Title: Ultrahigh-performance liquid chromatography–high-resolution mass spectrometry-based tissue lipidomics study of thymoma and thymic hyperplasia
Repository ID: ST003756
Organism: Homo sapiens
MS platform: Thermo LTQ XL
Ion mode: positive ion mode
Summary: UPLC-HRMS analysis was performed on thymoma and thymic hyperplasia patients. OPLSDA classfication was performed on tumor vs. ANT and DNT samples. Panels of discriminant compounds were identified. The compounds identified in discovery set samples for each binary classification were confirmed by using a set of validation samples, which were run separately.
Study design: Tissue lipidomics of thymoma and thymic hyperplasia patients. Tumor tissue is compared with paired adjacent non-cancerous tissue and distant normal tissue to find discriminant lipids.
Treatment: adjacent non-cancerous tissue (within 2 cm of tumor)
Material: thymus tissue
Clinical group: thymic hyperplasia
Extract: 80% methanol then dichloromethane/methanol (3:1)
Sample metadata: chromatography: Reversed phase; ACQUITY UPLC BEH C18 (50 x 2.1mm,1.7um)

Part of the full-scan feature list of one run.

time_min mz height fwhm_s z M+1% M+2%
4.20 608.464 1.3e4 11 1 25 -
4.27 462.146 6.6e4 9 1 15 9
4.28 358.368 3.5e4 125 - - -
4.28 384.339 1.6e4 9 1 33 -
4.30 538.519 3.3e4 8 1 32 -
4.30 457.436 2.2e4 103 - - -
4.39 670.467 3.9e4 8 1 32 11
4.39 698.498 2.1e4 12 1 31 9
4.40 717.553 1.3e4 11 1 28 -
4.42 436.342 3.0e4 129 1 23 -
4.42 900.559 1.7e4 16 1 54 -
4.45 722.680 1.5e4 9 1 49 -
4.45 386.348 1.2e4 6 - - -
4.49 778.537 1.6e4 10 1 51 -
4.52 838.558 1.1e4 20 1 52 -
4.54 402.349 1.7e4 7 - - -
4.54 429.416 1.3e4 23 - - -
4.56 854.569 5.4e4 9 1 51 13
4.57 876.559 2.7e4 15 1 50 14
4.61 429.394 1.2e4 17 1 22 -
4.62 443.395 1.3e4 33 1 34 -
4.64 428.364 1.5e4 9 - - -
4.67 675.572 1.3e4 13 1 41 -
4.67 447.382 1.2e4 10 1 20 -
4.71 678.506 3.5e4 9 1 33 11
4.74 508.471 1.1e4 9 1 27 -
4.78 132.102 1.0e5 17 - - -
4.81 723.539 1.3e4 10 1 44 -
4.82 701.584 2.8e4 8 1 44 -
4.82 384.338 2.3e4 27 - - -
4.82 701.535 2.0e4 8 1 46 -
4.82 701.593 1.4e4 10 - - -
4.82 771.521 1.4e4 8 1 40 -
4.84 701.526 1.3e4 11 1 72 -
4.84 198.085 1.1e4 9 - - -
4.86 832.575 4.7e4 24 1 19 -
4.86 788.543 4.6e4 8 1 34 -
4.89 594.485 1.8e4 18 - - -
4.94 900.559 3.3e4 11 1 50 -
4.97 431.411 1.9e4 68 - - -
4.99 726.530 3.4e4 6 1 35 9
4.99 675.675 2.2e4 26 1 46 -
4.99 767.686 1.8e4 29 1 46 -
5.01 790.559 5.6e4 17 1 38 -
5.01 1170.747 2.7e4 5 1 63 27
5.02 429.420 1.2e4 7 - - -
5.02 102.129 1.1e4 6 - - -
5.02 926.573 1.1e4 6 1 50 -
5.04 116.143 4.2e4 146 - - -
5.04 384.335 2.0e4 20 - - -
5.06 704.522 8.3e4 10 1 30 5
5.06 774.564 7.1e4 7 1 39 -
5.06 804.553 5.1e4 9 - - -
5.06 742.537 1.9e4 10 1 37 -
5.06 788.557 1.2e4 11 1 46 -
5.07 540.498 3.8e4 8 1 28 -
5.07 727.575 2.6e4 7 1 33 -
5.07 790.592 1.6e4 8 1 45 -
5.07 728.521 1.3e4 7 1 35 -
5.07 772.547 1.3e4 13 - - -
5.07 826.594 1.1e4 12 - - -
5.09 412.378 2.8e4 49 - - -
5.09 198.086 1.9e4 7 - - -
5.10 808.512 4.9e4 10 1 47 13
5.12 170.066 4.9e4 215 - - -
5.12 283.019 1.5e4 10 - - -
5.14 250.957 8.6e4 10 - - -
5.14 386.354 5.0e4 68 - - -
5.14 428.388 2.1e4 10 - - -
5.14 142.026 1.9e4 8 - - -
5.14 771.522 1.3e4 9 - - -
5.15 788.523 9.7e4 9 1 42 14
5.15 360.324 3.6e4 10 - - -
5.15 386.377 2.1e4 8 1 28 -
5.15 223.149 1.5e4 17 - - -
5.15 102.033 1.3e4 6 - - -
5.17 105.042 9.7e4 8 - - -
5.17 431.352 7.3e4 8 1 22 -
5.17 259.966 3.8e4 9 - - -
5.17 678.563 3.6e4 16 - - -
5.17 746.512 3.6e4 10 - - -
5.17 355.368 2.7e4 13 1 17 -
5.17 231.971 2.4e4 10 - - -
5.17 422.762 2.3e4 6 2 56 -
5.17 384.337 2.2e4 19 - - -
5.17 265.008 1.9e4 10 - - -
5.17 438.347 1.9e4 6 - - -
5.17 370.257 1.9e4 6 2 59 -
5.17 433.367 1.7e4 9 - - -
5.17 274.018 1.6e4 9 - - -
5.17 409.018 1.5e4 12 - - -
5.17 267.983 1.3e4 14 - - -
5.17 793.557 1.3e4 8 - - -
5.17 384.935 1.3e4 11 - - -
5.17 404.314 1.1e4 9 - - -
5.18 807.616 3.0e4 8 - - -
5.18 434.324 2.1e4 10 1 25 -
5.18 251.144 1.9e4 12 - - -
5.18 834.527 1.8e4 8 1 60 -
5.18 287.074 1.8e4 10 - - -
5.18 356.353 1.6e4 16 1 29 -
5.18 962.530 1.5e4 9 1 63 -
5.18 922.538 1.4e4 7 1 38 -
5.18 505.760 1.1e4 5 - - -
5.18 273.494 1.1e4 17 - - -
5.20 806.600 8.1e4 9 1 62 14
5.20 806.523 3.2e4 10 1 42 -
5.20 384.356 2.8e4 27 - - -
5.20 990.524 1.7e4 8 - - -
5.20 338.329 1.7e4 7 - - -
5.21 198.082 2.7e4 17 - - -
5.21 767.579 1.7e4 8 1 32 -
5.21 747.515 1.6e4 11 - - -
5.21 338.333 1.4e4 10 1 38 -
5.21 807.519 1.4e4 10 - - -
5.23 828.550 4.1e4 6 1 37 -
5.23 792.553 2.2e4 12 - - -
5.23 201.645 1.9e4 10 - - -
5.23 199.959 1.8e4 25 - - -
5.23 778.537 1.6e4 9 1 55 -
5.23 336.326 1.5e4 16 - - -
5.26 738.507 1.9e4 13 1 57 28
5.26 806.457 1.1e4 13 - - -
5.27 766.575 3.4e4 10 - - -
5.27 780.595 3.3e4 11 1 47 -
5.27 807.541 2.9e4 8 - - -
5.27 199.956 1.6e4 5 - - -
5.27 806.652 1.6e4 10 - - -
5.29 783.562 6.7e4 7 1 10 -
5.30 756.525 2.6e4 12 - - -
5.33 780.582 4.3e4 9 - - -
5.33 780.504 1.2e4 10 - - -
5.35 174.160 9.2e4 51 1 5 -
5.35 184.073 3.1e4 19 - - -
5.35 115.123 1.1e4 18 - - -
5.36 756.524 2.4e4 5 - - -
5.36 814.572 1.8e4 9 - - -
5.36 111.091 1.7e4 10 - - -
5.36 199.957 1.5e4 6 - - -
5.36 780.618 1.3e4 13 1 42 -
5.36 230.175 1.2e4 15 - - -
5.38 721.586 9.5e4 7 1 33 -
5.38 692.522 4.3e4 7 1 36 -
5.38 103.131 3.8e4 17 - - -
5.38 436.342 3.0e4 29 - - -
5.38 576.408 1.7e4 29 - - -
5.40 100.288 2.2e4 6 - - -
5.41 130.159 2.6e4 13 - - -
5.41 783.498 1.1e4 13 - - -
5.43 783.520 1.6e4 12 - - -
5.43 783.624 1.6e4 16 - - -
5.43 757.596 1.3e4 16 - - -
5.43 782.717 1.3e4 10 - - -
5.46 938.530 1.2e4 8 - - -
5.46 429.535 1.2e4 8 - - -
5.46 747.603 1.1e4 12 - - -
5.46 195.896 1.1e4 12 - - -
5.47 783.551 6.1e4 13 1 25 -
5.47 756.523 4.6e4 15 1 52 -
5.47 783.606 4.3e4 14 1 26 -
5.47 756.595 3.6e4 6 - - -
5.47 804.551 3.3e4 12 - - -
5.47 198.085 2.5e4 17 - - -
5.47 783.528 2.3e4 4 1 51 -
5.47 195.645 2.2e4 13 - - -
5.47 756.512 1.8e4 5 1 56 -
5.47 664.526 1.3e4 7 - - -
5.49 782.673 2.1e4 9 1 48 -
5.49 199.956 1.8e4 4 - - -
5.49 782.686 1.5e4 13 1 65 -
5.50 171.149 6.8e4 52 - - -
5.50 103.111 3.6e4 185 - - -
5.50 782.471 1.9e4 9 1 52 -
5.50 782.444 1.4e4 8 - - -
5.50 696.474 1.3e4 6 1 53 -
5.50 189.141 1.1e4 36 - - -
5.52 718.538 3.5e4 21 - - -
5.52 784.510 2.3e4 20 1 44 -
5.52 805.555 2.0e4 11 - - -
5.52 384.336 2.0e4 24 - - -
5.52 882.599 1.8e4 7 1 69 -
5.52 724.505 1.1e4 7 1 47 -
5.53 104.107 2.2e4 34 - - -
5.53 782.476 1.4e4 12 1 70 -
5.55 116.143 4.5e4 33 - - -
5.55 715.575 4.5e4 12 1 49 11
5.55 756.502 2.0e4 13 1 41 -
5.55 756.617 1.7e4 16 1 49 -
5.55 199.961 1.5e4 9 - - -
5.55 816.589 1.4e4 11 - - -
5.56 719.541 1.3e4 24 1 37 -
5.58 756.652 1.1e4 21 - - -
5.59 125.107 2.2e4 33 - - -
5.61 782.602 4.5e4 18 - - -
5.61 113.107 1.8e4 36 - - -
5.61 757.593 1.6e4 16 - - -
5.62 788.542 1.3e4 12 1 56 -
5.62 760.582 1.2e4 9 1 44 -
5.64 928.590 2.5e4 11 1 42 -
5.66 536.165 9.6e4 9 1 27 14
5.66 794.568 5.4e4 12 1 43 17
5.66 427.389 1.4e4 23 - - -
5.66 199.963 1.3e4 9 - - -
5.67 782.542 4.5e4 14 - - -
5.67 384.360 2.0e4 32 - - -
5.69 630.509 4.9e4 9 1 44 8
5.69 228.196 3.3e4 22 1 13 -
5.70 122.125 1.1e4 31 - - -
5.72 494.492 3.6e4 8 1 25 -
5.72 457.435 1.8e4 31 1 36 -
5.73 382.332 2.4e4 122 - - -
5.73 431.411 1.8e4 36 - - -
5.73 631.496 1.2e4 6 - - -
5.73 714.543 1.1e4 16 - - -
5.75 766.575 2.0e4 14 - - -
5.75 756.503 1.8e4 6 - - -
5.75 756.619 1.8e4 5 - - -
5.75 757.582 1.7e4 16 - - -
5.75 586.438 1.4e4 7 1 41 -
5.75 783.519 1.2e4 22 - - -
5.75 384.369 1.1e4 6 - - -
5.75 1192.801 1.1e4 8 1 78 -
5.76 772.528 7.2e4 10 1 48 14
5.76 822.598 1.8e4 8 1 65 -
5.76 836.542 1.8e4 18 1 52 -
5.76 384.364 1.2e4 25 - - -
5.78 756.605 1.5e4 8 - - -
5.79 756.593 2.0e4 18 - - -
5.79 199.957 1.5e4 9 - - -
5.81 100.288 1.5e4 9 - - -
5.83 544.457 9.1e4 7 1 27 4
5.83 572.488 2.2e4 7 1 32 -
5.83 384.337 1.9e4 10 - - -
5.84 806.543 5.4e4 15 1 46 40
5.86 806.522 3.0e4 11 1 53 55
5.86 806.631 2.8e4 8 1 41 -
5.86 806.667 1.5e4 8 - - -
5.87 201.645 1.8e4 11 2 29 -
5.89 807.600 5.7e4 8 - - -
5.89 369.352 5.6e4 18 1 23 -
5.89 828.550 3.3e4 7 1 46 -
5.89 745.578 1.2e4 10 - - -
5.89 429.531 1.1e4 15 - - -
5.89 844.524 1.1e4 7 - - -
5.90 790.539 3.8e4 12 1 49 19
5.90 782.535 2.0e4 9 - - -
5.92 806.640 2.4e4 11 1 72 -
5.92 199.958 1.8e4 12 - - -
5.92 1194.817 1.5e4 8 1 92 35
5.92 443.395 1.4e4 32 - - -
5.92 356.316 1.1e4 20 - - -
5.93 1041.704 2.4e4 8 1 49 -
5.95 722.511 3.7e4 11 1 54 -
5.95 746.511 3.4e4 7 1 30 -
5.95 554.477 3.3e4 7 1 28 -
5.95 384.327 1.1e4 25 - - -
5.96 691.574 3.8e4 7 1 42 -
5.96 808.553 1.5e4 8 - - -
5.98 429.417 1.2e4 27 - - -
5.99 810.527 5.4e4 12 1 48 12
5.99 767.687 2.7e4 17 1 57 -
6.01 492.476 1.3e4 6 - - -
6.03 904.591 6.8e4 9 1 52 16
6.03 742.575 3.4e4 9 - - -
6.03 750.563 2.4e4 9 - - -
6.04 890.572 2.8e4 14 1 65 22
6.07 371.264 2.4e4 14 2 42 -
6.07 816.589 1.9e4 9 1 63 -
6.09 768.579 3.6e4 11 - - -
6.09 808.566 2.4e4 5 - - -
6.09 338.330 1.3e4 10 - - -
6.10 703.652 7.4e4 9 1 46 11
6.10 704.629 6.8e4 14 1 31 -
6.10 773.537 6.7e4 15 - - -
6.10 703.667 6.0e4 5 - - -
6.10 198.089 3.3e4 5 - - -
6.10 704.707 2.0e4 13 1 41 -
6.10 703.341 1.8e4 13 2 123 -
6.10 705.746 1.8e4 9 - - -
6.10 703.955 1.8e4 13 - - -
6.10 703.983 1.7e4 11 3 69 -
6.10 703.248 1.5e4 8 - - -
6.10 703.192 1.5e4 8 - - -
6.10 704.861 1.4e4 4 - - -
6.10 704.168 1.4e4 9 - - -
6.10 1067.860 1.3e4 5 - - -
6.10 703.972 1.3e4 12 3 90 -
6.10 704.716 1.2e4 13 2 65 -
6.10 703.216 1.2e4 11 - - -
6.10 703.179 1.1e4 15 - - -
6.10 703.207 1.1e4 11 - - -
6.10 704.846 1.1e4 11 2 80 -
6.12 703.307 2.4e4 14 2 107 -
6.12 703.886 1.9e4 12 1 64 -
6.12 703.900 1.8e4 13 1 66 42
6.12 704.118 1.6e4 10 - - -
6.12 714.555 1.5e4 14 2 92 -
6.12 703.928 1.5e4 13 2 127 -
6.12 703.149 1.3e4 7 - - -
6.12 703.120 1.2e4 8 - - -
6.12 705.917 1.1e4 10 - - -
6.13 156.241 6.2e4 6 - - -
6.13 715.550 5.5e4 11 2 81 -
6.13 176.022 3.5e4 12 - - -
6.13 1066.834 3.1e4 10 2 122 -
6.13 706.561 3.0e4 12 - - -
6.13 199.956 2.7e4 4 - - -
6.13 176.147 2.3e4 18 - - -
6.13 704.034 1.9e4 8 1 51 -
6.13 703.892 1.9e4 11 2 118 -
6.13 703.837 1.9e4 11 3 73 -
6.13 703.936 1.8e4 7 2 85 -
6.13 703.258 1.8e4 10 - - -
6.13 703.908 1.8e4 9 3 93 -
6.13 884.614 1.7e4 13 - - -
6.13 703.879 1.6e4 13 3 64 -
6.13 703.314 1.6e4 14 1 64 -
6.13 703.224 1.6e4 9 1 65 50
6.13 704.005 1.6e4 10 - - -
6.13 702.576 1.5e4 13 - - -
6.13 799.820 1.3e4 8 - - -
6.13 704.200 1.3e4 10 - - -
6.13 703.167 1.2e4 10 - - -
6.13 703.921 1.2e4 13 3 110 -
6.13 728.518 1.2e4 17 - - -
6.13 704.147 1.2e4 10 - - -
6.13 698.190 1.1e4 14 - - -
6.13 704.295 1.1e4 10 - - -
6.15 175.896 5.5e4 17 2 18 -
6.15 704.512 4.8e4 8 1 35 44
6.15 685.566 3.7e4 14 1 44 -
6.15 198.085 3.6e4 6 - - -
6.15 703.334 2.6e4 8 2 87 -
6.15 1066.850 2.4e4 13 - - -
6.15 703.324 2.2e4 11 2 127 -
6.15 705.392 1.9e4 6 - - -
6.15 703.281 1.4e4 11 - - -
6.16 703.467 5.2e4 9 1 54 -
6.16 703.852 2.8e4 9 2 51 -
6.16 703.815 2.4e4 13 2 48 -
6.16 703.348 1.9e4 14 1 52 60
6.16 703.994 1.5e4 12 3 81 -
6.16 704.158 1.5e4 14 - - -
6.16 704.084 1.5e4 11 3 163 -
6.16 1073.829 1.4e4 9 2 114 -
6.16 704.065 1.4e4 10 3 129 -
6.18 703.671 8.9e4 12 1 34 -
6.18 703.681 5.8e4 11 1 37 -
6.18 703.697 5.5e4 12 1 40 33
6.18 722.546 4.1e4 13 2 86 -
6.18 704.668 3.3e4 10 - - -
6.18 704.484 3.0e4 10 - - -
6.18 199.958 2.4e4 14 - - -
6.18 703.300 2.1e4 8 2 120 -
6.18 703.914 1.7e4 13 2 137 -
6.18 703.237 1.6e4 13 1 67 -
6.18 703.271 1.5e4 12 - - -
6.18 704.018 1.4e4 13 3 104 -
6.18 704.266 1.3e4 11 - - -
6.18 703.945 1.3e4 14 3 89 -
6.18 810.603 1.2e4 7 - - -
6.18 709.028 1.2e4 14 - - -
6.18 704.094 1.2e4 12 3 183 -
6.18 771.548 1.1e4 13 - - -
6.18 704.027 1.1e4 12 3 100 -
6.19 703.490 9.7e4 11 1 44 -
6.19 703.455 4.5e4 14 1 56 -
6.19 703.440 3.8e4 14 1 50 -
6.19 766.592 2.2e4 7 - - -
6.19 703.291 1.7e4 12 2 129 -
6.19 715.564 1.4e4 7 - - -
6.21 703.706 4.5e4 14 - - -
6.21 864.630 1.7e4 12 - - -
6.21 704.140 1.3e4 13 - - -
6.21 391.778 1.2e4 6 - - -
6.22 776.579 3.5e4 8 1 50 -
6.22 703.822 2.1e4 14 - - -
6.22 704.386 2.0e4 14 3 84 -
6.22 705.544 1.8e4 7 2 46 -
6.22 703.249 1.3e4 6 - - -
6.24 704.616 9.5e4 13 - - -
6.24 766.541 3.4e4 14 1 35 -
6.24 199.963 1.5e4 3 - - -
6.25 703.681 5.5e4 6 - - -
6.25 787.530 5.4e4 35 - - -
6.25 813.544 1.1e4 5 - - -
6.27 721.585 2.0e4 10 1 52 -
6.27 338.334 1.3e4 8 - - -
6.28 732.510 2.4e4 14 - - -
6.30 782.437 3.8e4 13 1 53 29
6.30 782.734 3.4e4 13 - - -
6.30 185.377 2.2e4 15 - - -
6.30 755.052 2.0e4 15 2 91 -
6.30 734.578 1.9e4 15 - - -
6.30 716.568 1.9e4 6 - - -
6.30 784.529 1.6e4 6 - - -
6.30 185.493 1.2e4 18 - - -
6.31 782.720 3.9e4 12 1 60 -
6.31 782.362 3.3e4 10 1 73 -
6.31 782.322 2.7e4 14 2 86 -
